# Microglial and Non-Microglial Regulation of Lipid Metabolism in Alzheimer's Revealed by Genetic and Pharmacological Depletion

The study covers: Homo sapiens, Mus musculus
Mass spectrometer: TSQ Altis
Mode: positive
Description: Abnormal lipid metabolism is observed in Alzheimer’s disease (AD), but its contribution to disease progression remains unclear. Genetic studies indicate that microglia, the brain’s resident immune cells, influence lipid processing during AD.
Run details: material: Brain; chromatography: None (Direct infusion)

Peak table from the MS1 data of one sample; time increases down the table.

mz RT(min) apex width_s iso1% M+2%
804.2 0.69 5.5e5 6 - -
614.3 0.69 5.3e5 14 - -
761.3 0.69 5.0e5 8 - -
615.1 0.69 4.9e5 17 - -
901.0 0.69 4.5e5 11 - -
960.3 0.69 4.0e5 4 - -
661.1 0.69 4.0e5 10 - -
920.3 0.69 3.8e5 6 - -
780.8 0.70 7.4e5 3 - -
986.1 0.70 5.1e5 11 - -
677.3 0.70 4.5e5 21 - -
935.5 0.70 3.9e5 269 - -
883.1 0.70 3.9e5 4 - -
737.7 0.71 1.1e6 4 - -
871.4 0.71 5.4e5 281 - -
600.1 0.71 5.0e5 6 - -
944.7 0.71 5.0e5 8 - -
911.3 0.71 4.4e5 4 - -
706.6 0.71 3.9e5 11 - -
910.7 0.72 6.4e5 6 - -
728.7 0.72 5.5e5 12 - -
700.2 0.72 5.5e5 5 - -
729.6 0.72 5.5e5 11 - -
727.8 0.72 5.0e5 2 - -
883.9 0.72 4.4e5 7 - -
599.4 0.72 4.3e5 8 - -
953.4 0.72 4.0e5 269 - -
860.0 0.72 4.0e5 8 - -
890.1 0.72 3.9e5 14 - -
719.4 0.72 3.8e5 285 - -
640.2 0.72 3.8e5 11 - -
711.1 0.73 8.2e5 4 - -
856.3 0.73 6.4e5 4 - -
892.3 0.73 5.9e5 7 - -
891.4 0.73 4.9e5 19 - -
751.5 0.73 4.9e5 23 - -
705.1 0.73 4.8e5 6 - -
854.8 0.73 4.8e5 5 - -
897.5 0.73 4.4e5 22 - -
732.0 0.73 4.2e5 6 - -
519.5 0.73 4.1e5 4 - -
628.3 0.73 3.9e5 6 - -
905.6 0.74 6.4e5 12 60 -
606.3 0.74 6.1e5 23 - -
597.3 0.74 5.9e5 3 - -
557.1 0.74 5.2e5 15 - -
778.8 0.74 4.6e5 6 - -
751.6 0.74 4.5e5 262 - -
933.5 0.74 4.4e5 261 - -
913.8 0.74 4.1e5 15 - -
508.7 0.74 4.0e5 11 - -
629.5 0.74 3.9e5 22 - -
952.3 0.74 5.0e5 10 - -
985.6 0.74 4.5e5 23 85 -
618.5 0.74 4.1e5 259 - -
621.9 0.74 3.9e5 22 - -
942.3 0.74 3.9e5 19 - -
555.8 0.74 3.9e5 22 - -
909.4 0.74 3.8e5 20 - -
562.1 0.75 5.4e5 10 - -
934.5 0.75 4.9e5 5 - -
968.3 0.75 4.6e5 18 86 -
971.9 0.75 4.5e5 18 - -
690.0 0.75 4.4e5 3 - -
875.5 0.75 4.2e5 289 - -
668.4 0.75 4.2e5 21 - -
868.7 0.75 3.9e5 14 - -
530.3 0.75 3.8e5 16 - -
537.2 0.76 7.8e5 16 - -
903.4 0.76 7.5e5 25 - -
545.3 0.76 4.9e5 10 - -
828.8 0.76 4.6e5 8 - -
950.1 0.76 3.9e5 9 - -
593.7 0.76 3.8e5 23 - -
757.5 0.77 5.7e5 269 - -
705.4 0.77 5.7e5 31 - -
971.5 0.77 5.1e5 12 - -
832.3 0.77 5.0e5 13 - -
882.7 0.77 4.9e5 8 - -
596.7 0.77 4.5e5 7 - -
959.9 0.77 4.4e5 18 - -
943.8 0.77 4.4e5 14 - -
990.2 0.77 4.3e5 6 - -
912.9 0.77 3.8e5 14 - -
556.6 0.78 6.4e5 7 - -
637.4 0.78 5.3e5 7 - -
972.9 0.78 5.2e5 9 - -
558.1 0.78 5.2e5 16 - -
603.5 0.78 4.4e5 11 - -
553.0 0.78 4.2e5 12 - -
687.3 0.79 4.9e5 21 - -
529.0 0.79 4.7e5 17 - -
708.7 0.79 4.7e5 7 - -
883.4 0.79 4.5e5 262 - -
513.4 0.79 4.0e5 6 - -
843.4 0.79 3.9e5 280 - -
867.4 0.79 3.8e5 270 - -
903.7 0.79 5.7e5 5 86 -
631.0 0.79 5.4e5 9 - -
902.6 0.79 5.0e5 11 - -
859.5 0.79 4.5e5 27 - -
629.2 0.79 4.4e5 257 - -
944.2 0.79 4.4e5 6 - -
982.7 0.79 4.2e5 11 - -
687.7 0.79 4.1e5 6 - -
879.8 0.79 4.0e5 20 - -
920.2 0.79 4.0e5 5 79 -
752.5 0.80 6.8e5 22 - -
684.4 0.80 6.2e5 6 60 -
895.6 0.80 4.7e5 28 - -
567.6 0.80 4.2e5 8 - -
936.2 0.80 4.2e5 263 - -
575.5 0.80 4.1e5 6 - -
865.2 0.80 4.1e5 13 - -
913.3 0.80 3.9e5 18 - -
914.2 0.80 3.8e5 5 - -
947.4 0.81 6.0e5 4 - -
745.6 0.81 5.3e5 255 - -
569.3 0.81 5.3e5 35 - -
706.3 0.81 4.5e5 6 - -
874.5 0.81 4.4e5 282 - -
597.0 0.81 4.3e5 13 - -
925.1 0.81 4.1e5 4 - -
691.5 0.81 4.1e5 261 - -
648.4 0.81 4.0e5 271 - -
918.6 0.81 4.0e5 272 - -
717.4 0.81 3.9e5 271 - -
608.7 0.81 3.9e5 13 - -
728.6 0.81 3.8e5 15 - -
876.4 0.82 5.1e5 18 - -
583.2 0.82 4.8e5 7 - -
587.3 0.82 4.7e5 12 - -
584.2 0.82 4.7e5 8 - -
586.3 0.82 4.7e5 28 - -
893.4 0.82 4.3e5 39 90 -
989.8 0.82 3.8e5 6 - -
991.2 0.82 3.8e5 7 - -
619.2 0.82 3.8e5 306 - -
958.9 0.82 3.8e5 12 - -
873.9 0.82 3.8e5 24 - -
547.4 0.83 1.0e6 41 - -
764.0 0.83 6.7e5 5 - -
778.5 0.83 6.7e5 28 - -
760.7 0.83 6.0e5 6 - -
914.5 0.83 4.6e5 19 - -
538.0 0.83 4.5e5 7 - -
899.4 0.83 4.4e5 22 - -
857.8 0.83 4.3e5 10 - -
541.1 0.83 4.2e5 13 - -
689.3 0.83 4.1e5 9 - -
615.6 0.83 4.1e5 259 - -
678.3 0.83 4.0e5 26 - -
634.3 0.83 3.9e5 11 - -
732.4 0.84 6.8e5 14 - -
731.5 0.84 5.7e5 17 - -
509.0 0.84 5.1e5 9 - -
599.2 0.84 4.7e5 13 - -
831.8 0.84 4.7e5 6 - -
809.1 0.84 4.3e5 4 - -
888.1 0.84 4.2e5 6 - -
637.9 0.84 4.1e5 5 - -
906.8 0.84 4.1e5 8 - -
924.4 0.84 4.0e5 31 - -
993.3 0.84 3.9e5 15 - -
640.8 0.84 3.8e5 256 - -
998.5 0.84 4.9e5 11 - -
877.7 0.84 4.7e5 22 89 -
869.6 0.84 4.6e5 287 - -
884.9 0.84 4.6e5 11 - -
553.4 0.84 4.6e5 12 - -
748.7 0.84 4.4e5 9 - -
576.3 0.84 4.4e5 16 - -
919.6 0.84 4.2e5 13 - -
962.2 0.84 4.2e5 20 - -
990.6 0.84 4.2e5 284 - -
926.2 0.84 3.9e5 4 - -
886.8 0.84 3.8e5 4 - -
726.5 0.85 8.8e5 6 62 -
930.1 0.85 6.8e5 4 - -
530.3 0.85 5.8e5 11 - -
984.5 0.85 4.7e5 17 - -
924.8 0.85 4.7e5 4 - -
922.5 0.85 4.6e5 9 - -
531.3 0.85 4.2e5 18 - -
512.5 0.85 4.0e5 9 - -
597.9 0.85 4.0e5 20 - -
949.2 0.85 3.9e5 11 - -
987.1 0.85 3.8e5 3 - -
672.2 0.86 6.0e5 8 - -
938.4 0.86 5.6e5 265 - -
673.1 0.86 4.8e5 255 - -
871.1 0.86 4.5e5 5 - -
920.6 0.86 4.3e5 6 - -
981.5 0.86 4.2e5 14 - -
898.1 0.86 4.2e5 4 - -
998.8 0.86 4.2e5 251 - -
673.9 0.86 4.1e5 254 66 -
709.4 0.86 4.1e5 17 - -
972.5 0.87 4.9e5 9 84 -
671.3 0.87 4.0e5 14 - -
862.1 0.87 3.9e5 258 - -
712.3 0.88 9.8e5 7 - -
857.5 0.88 4.7e5 263 - -
834.9 0.88 4.6e5 5 - -
881.8 0.88 4.5e5 5 - -
969.2 0.88 3.9e5 8 - -
527.1 0.88 3.9e5 21 - -
653.7 0.88 3.9e5 3 - -
562.4 0.89 5.3e5 10 - -
716.5 0.89 4.6e5 251 - -
718.7 0.89 3.9e5 13 - -
564.5 0.89 3.8e5 6 - -
976.5 0.89 3.8e5 285 - -
746.1 0.90 6.2e5 18 - -
805.8 0.90 5.6e5 12 - -
537.5 0.90 4.8e5 12 - -
913.7 0.90 4.6e5 10 - -
599.8 0.90 4.6e5 13 - -
973.2 0.90 4.5e5 6 75 -
521.1 0.90 4.4e5 28 - -
688.1 0.90 4.4e5 18 - -
750.9 0.90 4.2e5 7 - -
593.0 0.90 4.0e5 11 - -
519.1 0.90 3.8e5 13 - -
552.3 0.90 3.8e5 21 - -
711.3 0.90 1.4e6 36 - -
736.4 0.90 5.7e5 321 - -
777.6 0.90 5.5e5 267 - -
613.1 0.90 4.9e5 9 - -
525.6 0.90 4.2e5 7 - -
968.1 0.90 4.1e5 7 - -
942.6 0.90 4.1e5 275 - -
639.8 0.90 4.0e5 254 - -
677.4 0.90 3.8e5 268 - -
747.8 0.91 5.1e5 19 - -
943.4 0.91 4.8e5 256 - -
842.4 0.91 4.5e5 253 - -
877.3 0.91 4.4e5 10 - -
832.9 0.91 4.3e5 3 - -
609.1 0.92 6.7e5 5 - -
608.2 0.92 5.3e5 3 - -
747.0 0.92 4.9e5 257 - -
909.5 0.92 4.7e5 14 91 -
745.1 0.92 4.7e5 11 - -
897.5 0.92 4.6e5 269 - -
611.0 0.92 4.5e5 23 - -
926.6 0.92 4.4e5 4 - -
970.5 0.92 4.2e5 3 - -
868.0 0.92 3.9e5 4 - -
621.2 0.92 3.9e5 22 - -
988.0 0.92 3.8e5 3 - -
826.4 0.93 9.8e5 5 56 -
828.4 0.93 8.2e5 5 - -
805.0 0.93 5.4e5 250 - -
927.6 0.93 4.7e5 261 - -
925.3 0.93 4.2e5 2 - -
824.6 0.94 6.6e5 254 - -
830.9 0.94 5.3e5 8 - -
949.6 0.94 4.3e5 248 - -
632.1 0.94 4.3e5 5 - -
890.0 0.94 4.2e5 4 - -
891.7 0.94 4.1e5 16 - -
601.2 0.94 4.0e5 2 - -
676.8 0.94 4.0e5 14 - -
544.3 0.94 3.8e5 35 - -
595.1 0.95 6.8e5 14 - -
872.2 0.95 5.9e5 2 - -
873.6 0.95 5.5e5 255 - -
901.6 0.95 4.8e5 267 - -
957.9 0.95 4.5e5 272 - -
979.4 0.95 4.3e5 260 - -
999.4 0.95 4.2e5 268 - -
706.6 0.95 4.0e5 248 - -
571.4 0.95 3.9e5 5 - -
645.5 0.95 3.8e5 257 - -
810.5 0.95 1.7e6 246 72 -
512.2 0.95 5.5e5 24 - -
983.6 0.95 5.4e5 7 - -
604.4 0.95 5.2e5 4 - -
613.5 0.95 5.1e5 248 - -
710.4 0.95 4.7e5 253 - -
835.9 0.95 4.7e5 4 - -
954.5 0.95 4.6e5 8 - -
636.4 0.95 4.6e5 266 - -
830.0 0.95 4.4e5 5 - -
698.4 0.95 4.2e5 307 - -
882.4 0.95 4.2e5 259 - -
732.1 0.95 4.1e5 252 - -
661.1 0.95 4.0e5 247 - -
975.7 0.95 4.0e5 289 - -
893.7 0.95 3.8e5 8 - -
622.4 0.95 3.8e5 255 - -
782.5 0.96 3.3e6 2 - -
606.0 0.96 9.8e5 4 - -
605.0 0.96 5.9e5 247 - -
607.3 0.96 5.6e5 263 - -
647.3 0.96 5.4e5 266 - -
957.5 0.96 5.4e5 250 - -
959.5 0.96 5.1e5 250 78 -
635.9 0.96 5.0e5 15 - -
538.3 0.96 4.9e5 6 - -
881.0 0.96 4.4e5 10 - -
864.7 0.96 4.0e5 4 - -
612.6 0.96 4.0e5 253 - -
532.4 0.96 4.0e5 8 - -
734.0 0.96 3.8e5 8 - -
890.5 0.97 5.8e5 259 - -
551.4 0.97 5.4e5 9 - -
598.7 0.97 5.2e5 12 - -
888.7 0.97 4.8e5 253 - -
898.5 0.97 4.7e5 246 86 -
556.8 0.97 4.2e5 5 - -
576.0 0.97 4.1e5 9 - -
509.3 0.98 5.8e5 7 - -
998.3 0.98 4.8e5 253 - -
637.2 0.98 4.8e5 288 - -
938.6 0.98 4.5e5 247 - -
660.4 0.98 4.5e5 248 - -
921.5 0.98 4.2e5 275 - -
906.6 0.98 4.0e5 245 - -
883.7 0.98 4.0e5 4 - -
679.7 0.99 5.4e5 244 - -
702.5 0.99 5.4e5 247 - -
705.2 0.99 5.0e5 249 - -
708.4 0.99 4.5e5 266 - -
981.2 0.99 4.5e5 248 - -
642.2 0.99 4.4e5 255 - -
974.5 0.99 4.4e5 244 83 -
968.0 0.99 4.2e5 245 - -
997.5 0.99 4.2e5 250 - -
777.2 0.99 4.2e5 5 - -
633.2 0.99 4.1e5 249 - -
631.7 0.99 4.1e5 244 - -
748.8 0.99 4.0e5 257 - -
511.2 0.99 3.9e5 6 - -
900.9 0.99 3.9e5 246 - -
994.6 0.99 3.8e5 263 - -
633.4 1.00 6.8e5 258 - -
634.5 1.00 5.4e5 2 - -
911.0 1.00 4.9e5 248 - -
913.3 1.00 4.8e5 252 76 -
824.4 1.00 4.6e5 284 - -
687.6 1.00 4.4e5 251 - -
707.4 1.00 4.1e5 311 - -
984.1 1.00 3.9e5 5 - -
849.4 1.00 4.4e5 245 - -
950.4 1.00 4.2e5 270 - -
639.2 1.00 4.1e5 253 - -
907.5 1.00 3.9e5 257 - -
882.8 1.00 3.8e5 256 - -
752.7 5.02 5.7e5 255 - -
889.4 5.02 3.8e5 271 - -
602.4 5.03 7.6e5 247 - -
603.5 5.03 5.3e5 254 - -
601.6 5.03 5.3e5 244 - -
864.4 5.04 7.3e5 256 - -
860.5 5.04 5.3e5 278 - -
915.7 5.04 3.8e5 251 - -
988.4 5.06 5.8e5 4 - -
987.6 5.06 4.2e5 250 - -
868.5 5.06 4.0e5 268 - -
863.5 5.08 5.0e5 268 - -
828.6 5.08 4.2e5 253 - -
909.1 5.10 4.6e5 7 - -
641.3 5.11 4.1e5 261 - -
955.3 5.11 4.1e5 271 - -
773.6 5.11 3.8e5 250 - -
710.4 5.12 8.3e5 6 - -
756.8 5.12 3.9e5 4 - -
915.2 5.14 5.6e5 252 - -
916.8 5.14 3.8e5 9 - -
746.4 5.22 7.7e5 4 67 -
779.5 5.23 7.4e5 22 - -
752.2 5.23 4.6e5 263 - -
965.2 5.24 4.2e5 11 - -
937.5 5.27 4.5e5 276 - -
928.6 5.32 7.1e5 3 - -
927.5 5.32 3.9e5 7 - -
832.5 5.34 1.2e6 16 - -
936.4 5.38 5.3e5 16 - -
642.6 5.38 4.9e5 18 - -
641.5 5.38 4.6e5 64 - -
711.0 5.38 4.5e5 6 - -
675.3 5.38 4.4e5 45 70 -
890.2 5.38 4.0e5 7 - -
900.5 5.38 3.9e5 44 - -
687.5 5.42 3.9e5 23 - -
867.5 5.42 3.8e5 38 - -
895.4 5.43 3.9e5 47 - -
760.2 5.46 4.7e5 8 - -
843.9 5.48 5.9e5 15 - -
808.6 5.51 5.8e5 7 - -
807.6 5.51 4.9e5 26 - -
977.7 5.51 3.8e5 12 - -
639.2 5.54 3.9e5 15 - -
831.7 5.55 4.0e5 19 - -
923.4 5.55 3.9e5 22 - -
826.2 5.58 4.1e5 14 - -
830.6 5.58 3.9e5 7 - -
802.5 5.59 1.1e6 9 - -
